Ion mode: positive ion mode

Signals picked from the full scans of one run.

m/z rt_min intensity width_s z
746.717 17.20 4.2e1 6 -
623.610 17.21 1.1e2 7 -
692.668 17.21 1.1e2 6 -
436.376 17.21 9.8e1 21 -
569.448 17.21 9.7e1 5 -
513.401 17.21 9.7e1 5 -
541.432 17.21 8.7e1 16 -
405.306 17.21 8.3e1 6 -
749.512 17.21 5.4e1 5 -
698.598 17.22 1.3e2 9 -
527.411 17.22 1.3e2 14 -
489.399 17.22 1.2e2 5 -
617.554 17.22 1.1e2 6 -
645.591 17.22 9.7e1 7 -
541.533 17.22 8.2e1 20 -
584.600 17.22 6.7e1 7 -
665.661 17.22 6.1e1 3 -
706.478 17.22 4.8e1 3 -
420.333 17.23 9.4e1 13 -
659.605 17.23 9.3e1 7 -
667.553 17.23 8.0e1 5 -
555.549 17.23 7.2e1 9 -
732.692 17.23 6.3e1 6 -
734.530 17.23 5.1e1 5 -
633.582 17.23 1.4e2 4 -
695.483 17.23 1.3e2 3 -
651.632 17.23 1.1e2 6 -
627.536 17.23 1.1e2 5 -
499.393 17.23 9.6e1 9 -
425.369 17.23 9.3e1 10 -
514.427 17.23 9.3e1 5 -
354.282 17.23 6.7e1 24 -
705.511 17.23 6.6e1 15 -
595.457 17.23 6.4e1 4 -
630.460 17.23 6.2e1 3 -
720.714 17.23 6.1e1 6 -
367.313 17.23 4.5e1 6 -
391.285 17.24 1.3e2 4 -
498.483 17.24 1.0e2 4 -
712.604 17.24 1.0e2 7 -
